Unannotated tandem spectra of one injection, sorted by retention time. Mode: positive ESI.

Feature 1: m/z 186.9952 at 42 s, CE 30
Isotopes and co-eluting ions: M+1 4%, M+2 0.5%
peak_list <- data.frame(moz = c(104.9926),
  abundance = c(1000))

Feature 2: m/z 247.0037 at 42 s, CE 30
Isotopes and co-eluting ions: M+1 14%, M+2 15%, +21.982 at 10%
peak_list <- data.frame(moz = c(104.9926, 188.0705, 82.9454, 164.9301, 92.1035, 60.0815, 146.0595, 164.9061, 91.0488, 192.8507, 115.8897, 87.9803),
  abundance = c(1000, 252, 243, 213, 147, 92, 77, 75, 65, 62, 62, 56))

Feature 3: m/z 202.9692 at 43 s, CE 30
peak_list <- data.frame(moz = c(119.0191, 137.0292, 101.0087, 120.9662, 179.0758, 92.1047, 92.0997, 161.0664, 147.0101, 62.9825, 155.1975, 194.7918, 53.9974),
  abundance = c(1000, 534, 361, 285, 207, 99, 96, 92, 86, 82, 78, 71, 63))

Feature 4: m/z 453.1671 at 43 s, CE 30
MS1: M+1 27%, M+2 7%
peak_list <- data.frame(moz = c(453.1660, 92.1031, 193.0385, 64.9784, 156.0885, 381.8463, 190.7872, 263.9853, 175.0285, 61.9192),
  abundance = c(1000, 563, 505, 414, 385, 381, 374, 367, 339, 286))

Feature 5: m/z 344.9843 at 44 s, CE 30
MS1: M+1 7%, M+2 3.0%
peak_list <- data.frame(moz = c(104.9926, 262.9814, 226.1312, 157.8956, 83.9320, 72.0202, 69.8852),
  abundance = c(1000, 281, 121, 98, 90, 88, 86))

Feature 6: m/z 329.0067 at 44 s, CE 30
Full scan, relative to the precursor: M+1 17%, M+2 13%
peak_list <- data.frame(moz = c(104.9926, 247.0045, 78.9562, 186.9122, 98.9846, 211.1002, 99.8632, 60.9575),
  abundance = c(1000, 157, 142, 137, 135, 89, 77, 72))

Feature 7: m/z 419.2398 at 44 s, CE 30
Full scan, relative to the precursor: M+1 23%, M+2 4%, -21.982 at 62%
peak_list <- data.frame(moz = c(419.2398, 419.1243, 419.3573),
  abundance = c(1000, 7, 7))

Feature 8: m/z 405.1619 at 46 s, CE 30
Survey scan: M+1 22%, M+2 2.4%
peak_list <- data.frame(moz = c(323.1591),
  abundance = c(1000))

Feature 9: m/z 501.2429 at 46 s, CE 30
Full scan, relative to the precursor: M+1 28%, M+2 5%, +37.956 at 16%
peak_list <- data.frame(moz = c(419.2397, 92.1035),
  abundance = c(1000, 68))

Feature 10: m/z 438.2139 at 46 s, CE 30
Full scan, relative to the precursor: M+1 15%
peak_list <- data.frame(moz = c(209.9153, 271.8898, 182.9000, 270.9495),
  abundance = c(1000, 942, 910, 831))

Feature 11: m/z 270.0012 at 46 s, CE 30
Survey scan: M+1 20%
peak_list <- data.frame(moz = c(104.9926, 105.9961, 107.0496, 152.8613, 241.2280, 122.9710, 155.0282, 111.9354),
  abundance = c(1000, 558, 93, 81, 74, 73, 71, 62))

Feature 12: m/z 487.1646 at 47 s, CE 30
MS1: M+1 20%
peak_list <- data.frame(moz = c(323.1591, 92.1049, 387.0805, 259.1589, 59.0613, 276.7736),
  abundance = c(1000, 112, 78, 75, 70, 63))

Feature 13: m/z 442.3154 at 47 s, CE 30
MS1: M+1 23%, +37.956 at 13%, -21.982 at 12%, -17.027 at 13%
peak_list <- data.frame(moz = c(427.2119, 417.0943, 440.7466, 209.0002, 232.8873, 85.9688, 198.8656),
  abundance = c(1000, 993, 935, 883, 845, 726, 713))

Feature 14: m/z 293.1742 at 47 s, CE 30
peak_list <- data.frame(moz = c(293.1737, 128.9535, 237.1118, 92.1021, 161.1375, 188.2326, 219.1240, 128.9613),
  abundance = c(1000, 723, 368, 189, 147, 130, 124, 119))

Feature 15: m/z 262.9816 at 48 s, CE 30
peak_list <- data.frame(moz = c(104.9928, 119.0190, 161.0653, 164.9300, 179.0766, 137.0294, 180.9035, 101.0086, 92.1045, 89.8996, 98.9200),
  abundance = c(1000, 823, 678, 505, 393, 268, 268, 258, 257, 151, 147))

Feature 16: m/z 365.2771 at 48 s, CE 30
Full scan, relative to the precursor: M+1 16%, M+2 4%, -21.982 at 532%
peak_list <- data.frame(moz = c(324.1628, 126.0525, 92.1025, 365.2763, 307.2723, 262.2141, 220.9025, 84.9166),
  abundance = c(1000, 670, 661, 580, 579, 499, 387, 319))

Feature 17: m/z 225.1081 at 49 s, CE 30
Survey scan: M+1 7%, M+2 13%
peak_list <- data.frame(moz = c(142.0348, 119.0191, 161.0656, 160.0454, 179.0761, 137.0291, 101.0088, 124.0243, 184.0824, 165.0521),
  abundance = c(1000, 628, 421, 308, 253, 188, 168, 103, 43, 42))

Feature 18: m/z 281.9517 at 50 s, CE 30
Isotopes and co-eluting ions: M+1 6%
peak_list <- data.frame(moz = c(104.9927, 182.6046, 92.5125, 95.6057, 92.1011, 60.4702, 50.8318, 79.2535),
  abundance = c(1000, 241, 234, 224, 223, 205, 198, 181))

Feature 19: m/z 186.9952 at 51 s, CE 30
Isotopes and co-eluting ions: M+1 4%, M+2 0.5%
peak_list <- data.frame(moz = c(104.9926),
  abundance = c(1000))

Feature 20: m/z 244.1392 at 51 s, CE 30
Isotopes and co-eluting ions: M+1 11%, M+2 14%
peak_list <- data.frame(moz = c(161.0657, 119.0191, 142.0349, 179.0761, 137.0291, 101.0089, 160.0456, 124.0243, 184.0812, 179.0399, 161.0293, 143.0552, 203.0522),
  abundance = c(1000, 973, 748, 559, 311, 263, 187, 95, 74, 71, 59, 52, 41))

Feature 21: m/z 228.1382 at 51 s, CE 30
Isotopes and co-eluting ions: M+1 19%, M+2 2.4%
peak_list <- data.frame(moz = c(228.1382, 104.9927, 200.1068),
  abundance = c(1000, 237, 88))

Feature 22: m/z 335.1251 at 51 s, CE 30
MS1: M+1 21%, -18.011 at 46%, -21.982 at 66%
peak_list <- data.frame(moz = c(335.1241, 90.2091, 69.6655, 77.0020, 204.4879, 54.5417),
  abundance = c(1000, 793, 781, 761, 745, 651))

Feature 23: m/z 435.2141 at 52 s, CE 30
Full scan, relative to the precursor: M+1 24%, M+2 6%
peak_list <- data.frame(moz = c(435.2106, 348.9144, 431.1091, 273.1327, 64.9735, 72.9358),
  abundance = c(1000, 419, 367, 358, 329, 327))

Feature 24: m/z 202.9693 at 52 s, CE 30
peak_list <- data.frame(moz = c(119.0192, 137.0295, 161.0658, 101.0086, 120.9662, 179.0762, 179.9781, 92.1041, 117.0352),
  abundance = c(1000, 434, 216, 157, 115, 103, 91, 58, 53))

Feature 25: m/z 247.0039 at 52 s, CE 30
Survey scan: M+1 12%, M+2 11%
peak_list <- data.frame(moz = c(104.9927, 164.9301, 92.1037, 82.9454, 87.0495, 56.9624),
  abundance = c(1000, 246, 165, 100, 77, 69))

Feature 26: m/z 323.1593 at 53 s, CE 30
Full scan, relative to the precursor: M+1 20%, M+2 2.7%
peak_list <- data.frame(moz = c(323.1570, 163.1116, 104.9925, 92.1006, 293.2056, 251.7791, 127.0396, 179.0560, 138.9189, 278.9786),
  abundance = c(1000, 351, 180, 84, 56, 52, 51, 49, 47, 45))

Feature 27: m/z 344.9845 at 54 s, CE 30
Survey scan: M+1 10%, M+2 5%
peak_list <- data.frame(moz = c(104.9927, 262.9807, 92.1041, 336.1860, 247.9588, 196.1225, 59.0613, 248.7710),
  abundance = c(1000, 225, 141, 133, 131, 128, 126, 124))

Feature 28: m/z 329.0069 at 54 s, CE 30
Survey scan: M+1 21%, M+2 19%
peak_list <- data.frame(moz = c(104.9927, 264.9288, 92.1014, 92.1061, 190.9673, 126.0721),
  abundance = c(1000, 222, 216, 166, 127, 125))

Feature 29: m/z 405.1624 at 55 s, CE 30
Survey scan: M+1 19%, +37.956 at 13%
peak_list <- data.frame(moz = c(323.1591, 92.1007, 239.2168, 92.1054, 129.9065),
  abundance = c(1000, 272, 209, 193, 166))

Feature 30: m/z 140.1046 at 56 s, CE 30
peak_list <- data.frame(moz = c(98.9758, 116.9860, 116.9724, 140.1056, 134.9963, 74.0971, 111.0658, 98.9846, 112.0754, 57.9355, 92.1059, 56.9656, 81.9431),
  abundance = c(1000, 640, 547, 402, 304, 208, 175, 158, 129, 88, 73, 68, 52))

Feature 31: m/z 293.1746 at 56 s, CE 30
peak_list <- data.frame(moz = c(293.1737, 128.9535, 92.1032, 237.1114, 181.0496, 209.1155, 77.9218, 219.7991, 53.0206),
  abundance = c(1000, 399, 396, 319, 181, 173, 147, 137, 119))

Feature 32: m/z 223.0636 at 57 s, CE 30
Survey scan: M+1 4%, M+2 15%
peak_list <- data.frame(moz = c(223.0636, 107.0496, 92.1025, 149.0237, 98.9755, 116.9859, 192.0490, 57.0708, 60.0376),
  abundance = c(1000, 938, 648, 357, 352, 328, 282, 248, 237))

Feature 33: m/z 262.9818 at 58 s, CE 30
peak_list <- data.frame(moz = c(119.0190, 161.0658, 104.9928, 179.0764, 137.0295, 164.9297, 101.0090, 161.0292, 209.0238),
  abundance = c(1000, 848, 526, 456, 344, 236, 200, 128, 99))

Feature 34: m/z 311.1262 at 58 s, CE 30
peak_list <- data.frame(moz = c(92.1027, 237.1109, 236.1367, 212.9511, 57.9487),
  abundance = c(1000, 660, 453, 449, 372))

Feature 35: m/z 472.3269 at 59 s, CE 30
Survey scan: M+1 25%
peak_list <- data.frame(moz = c(383.2903, 249.1500, 464.0789, 311.9793, 466.6862),
  abundance = c(1000, 983, 827, 809, 751))

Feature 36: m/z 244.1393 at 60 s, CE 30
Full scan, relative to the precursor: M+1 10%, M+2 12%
peak_list <- data.frame(moz = c(119.0191, 161.0657, 142.0349, 179.0764, 137.0296, 101.0085, 160.0453, 124.0244, 179.0400, 184.0822, 143.0553),
  abundance = c(1000, 839, 605, 416, 255, 229, 166, 67, 64, 63, 53))

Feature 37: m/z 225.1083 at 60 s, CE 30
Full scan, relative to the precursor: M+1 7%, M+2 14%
peak_list <- data.frame(moz = c(142.0348, 119.0191, 161.0657, 160.0452, 179.0763, 137.0295, 101.0087, 124.0244, 184.0818),
  abundance = c(1000, 566, 387, 242, 232, 178, 172, 104, 45))

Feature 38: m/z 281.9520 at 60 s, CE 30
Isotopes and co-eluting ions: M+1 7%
peak_list <- data.frame(moz = c(104.9926, 92.1020, 216.9955, 262.9301),
  abundance = c(1000, 473, 472, 404))

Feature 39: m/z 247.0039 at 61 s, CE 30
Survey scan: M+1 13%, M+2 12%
peak_list <- data.frame(moz = c(104.9927, 92.1031, 238.9109, 164.9307, 139.8849, 241.9730),
  abundance = c(1000, 240, 132, 126, 104, 100))

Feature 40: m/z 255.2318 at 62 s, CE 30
peak_list <- data.frame(moz = c(140.6673, 158.2370, 121.1719, 96.6736, 185.8021, 88.2268, 149.3927, 73.7431, 70.8498, 56.8069, 55.9733, 70.6871),
  abundance = c(1000, 922, 908, 895, 883, 880, 866, 830, 810, 807, 760, 688))

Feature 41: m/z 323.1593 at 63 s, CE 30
peak_list <- data.frame(moz = c(104.9926, 163.1116, 323.1582, 92.1053, 92.1004, 83.0500, 87.9538, 316.1975, 111.0711, 67.0673, 63.0062),
  abundance = c(1000, 972, 772, 316, 293, 257, 252, 237, 218, 200, 179))

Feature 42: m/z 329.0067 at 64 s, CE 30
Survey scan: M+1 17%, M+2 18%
peak_list <- data.frame(moz = c(104.9928, 98.9844, 92.1054, 177.0975, 58.0475),
  abundance = c(1000, 316, 237, 163, 131))

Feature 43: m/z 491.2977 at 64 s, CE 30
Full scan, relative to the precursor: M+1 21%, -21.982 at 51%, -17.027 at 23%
peak_list <- data.frame(moz = c(491.2966, 92.1008, 171.0538, 113.0414, 105.8508, 67.0893, 92.1058, 57.0529),
  abundance = c(1000, 455, 390, 363, 315, 310, 298, 267))

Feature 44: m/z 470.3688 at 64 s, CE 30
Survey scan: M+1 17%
peak_list <- data.frame(moz = c(96.3831, 103.7051, 81.7920, 65.7766, 50.1822, 93.7938, 69.8292, 85.7612, 51.6545, 58.7677),
  abundance = c(1000, 944, 921, 905, 867, 799, 789, 786, 710, 701))

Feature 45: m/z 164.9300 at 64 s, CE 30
peak_list <- data.frame(moz = c(142.0349, 119.0191, 164.9299, 160.0452, 101.0087, 137.0294, 124.0242),
  abundance = c(1000, 517, 261, 258, 194, 140, 121))

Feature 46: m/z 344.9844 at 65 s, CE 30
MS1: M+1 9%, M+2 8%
peak_list <- data.frame(moz = c(104.9927, 262.9812, 92.1062, 92.1014, 261.0302, 58.0175, 307.6660, 100.0126, 197.1696, 225.0008, 52.9618, 69.8883, 62.0587),
  abundance = c(1000, 175, 168, 162, 158, 137, 130, 126, 119, 113, 111, 111, 110))

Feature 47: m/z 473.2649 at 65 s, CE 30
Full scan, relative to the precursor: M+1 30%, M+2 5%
peak_list <- data.frame(moz = c(59.0612, 90.9705, 95.0898, 52.0786),
  abundance = c(1000, 227, 217, 191))

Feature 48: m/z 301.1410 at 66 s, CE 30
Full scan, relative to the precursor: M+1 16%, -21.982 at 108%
peak_list <- data.frame(moz = c(92.1032, 301.1391, 133.9225, 216.9958, 240.2356, 64.9652),
  abundance = c(1000, 624, 572, 568, 556, 473))

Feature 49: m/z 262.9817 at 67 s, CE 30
peak_list <- data.frame(moz = c(161.0658, 119.0191, 179.0758, 104.9927, 101.0088, 137.0294, 169.1647, 145.0495, 71.0890, 52.0542),
  abundance = c(1000, 977, 652, 528, 263, 216, 98, 92, 87, 84))

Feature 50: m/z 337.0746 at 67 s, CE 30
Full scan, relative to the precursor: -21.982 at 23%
peak_list <- data.frame(moz = c(62.4097, 78.7626, 76.3558, 50.0859, 64.0536),
  abundance = c(1000, 997, 907, 835, 832))

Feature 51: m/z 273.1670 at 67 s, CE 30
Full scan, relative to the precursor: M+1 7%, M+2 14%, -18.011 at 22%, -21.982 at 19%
peak_list <- data.frame(moz = c(273.1663, 67.0242, 87.9668, 110.1271, 81.9044),
  abundance = c(1000, 232, 204, 198, 187))

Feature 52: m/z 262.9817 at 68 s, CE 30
peak_list <- data.frame(moz = c(161.0657, 119.0190, 179.0765, 104.9924, 137.0293, 101.0087, 179.0407, 161.0290, 202.0675, 257.8566, 246.0797, 134.9436, 200.7893),
  abundance = c(1000, 787, 490, 269, 226, 200, 136, 94, 77, 74, 74, 71, 67))

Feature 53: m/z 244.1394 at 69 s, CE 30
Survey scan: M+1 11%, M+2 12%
peak_list <- data.frame(moz = c(119.0191, 161.0657, 142.0348, 179.0762, 137.0294, 101.0087, 160.0451, 124.0246, 184.0820, 179.0397),
  abundance = c(1000, 883, 681, 513, 345, 205, 178, 72, 69, 52))

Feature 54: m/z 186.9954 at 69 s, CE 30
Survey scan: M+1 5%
peak_list <- data.frame(moz = c(104.9927, 94.2184, 168.4522, 122.7000),
  abundance = c(1000, 46, 43, 41))

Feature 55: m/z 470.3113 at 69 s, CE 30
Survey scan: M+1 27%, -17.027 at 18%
peak_list <- data.frame(moz = c(175.0964, 346.0844, 298.3076, 210.7956, 376.1492, 59.9671),
  abundance = c(1000, 906, 766, 673, 637, 481))

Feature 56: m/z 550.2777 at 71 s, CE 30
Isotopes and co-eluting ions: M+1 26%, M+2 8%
peak_list <- data.frame(moz = c(92.1006, 92.1057, 129.0541, 141.1316, 428.1938, 134.1464, 186.0226, 83.9067, 81.8755),
  abundance = c(1000, 745, 598, 571, 514, 503, 456, 398, 386))

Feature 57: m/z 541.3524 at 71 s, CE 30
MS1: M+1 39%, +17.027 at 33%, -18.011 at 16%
peak_list <- data.frame(moz = c(92.1026, 234.8721, 450.2003, 195.9505, 115.1538, 80.9151, 124.9213),
  abundance = c(1000, 744, 697, 628, 583, 581, 550))

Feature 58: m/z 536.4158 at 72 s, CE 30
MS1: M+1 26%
peak_list <- data.frame(moz = c(92.1052, 219.2102, 90.9163, 307.9572, 106.9532, 227.9779, 133.0853, 92.1002),
  abundance = c(1000, 658, 607, 572, 553, 534, 529, 511))

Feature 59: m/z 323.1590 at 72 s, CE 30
peak_list <- data.frame(moz = c(163.1123, 323.1568, 92.1020, 104.9929, 78.0110, 242.9678, 92.9619),
  abundance = c(1000, 856, 719, 573, 561, 519, 457))

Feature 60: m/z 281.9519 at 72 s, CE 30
peak_list <- data.frame(moz = c(104.9925, 173.1509, 92.1070, 86.8647),
  abundance = c(1000, 416, 415, 367))

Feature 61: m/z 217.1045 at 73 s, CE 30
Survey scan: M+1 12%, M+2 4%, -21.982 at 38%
peak_list <- data.frame(moz = c(217.1044, 92.1018, 195.8985, 116.9622, 180.2041, 61.0111),
  abundance = c(1000, 109, 64, 54, 54, 44))

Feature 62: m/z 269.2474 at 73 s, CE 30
peak_list <- data.frame(moz = c(104.9926, 92.1041, 186.9957, 95.0857, 109.1016, 69.0707),
  abundance = c(1000, 83, 66, 52, 48, 45))

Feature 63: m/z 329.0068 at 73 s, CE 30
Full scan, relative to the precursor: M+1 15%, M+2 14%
peak_list <- data.frame(moz = c(104.9930, 98.9848, 92.1048, 285.6860, 68.9979, 87.0872),
  abundance = c(1000, 477, 261, 222, 205, 189))

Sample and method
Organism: Homo sapiens
Instrument: Thermo Q Exactive Orbitrap
Study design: Human CD34+ derived erythroid cells were CRISPR edited to delete GLUT1 (SLC2A1) or given a non-targeting guide, then differentiated into reticulocytes. Metabolomics and lipidomics were run to find metabolic changes from GLUT1 absence.
Method: lipidomics, positive mode
Extract: MeOH:MeCN:H2O (5:3:2)
Material: cultured CD34+-derived reticulocytes
Title: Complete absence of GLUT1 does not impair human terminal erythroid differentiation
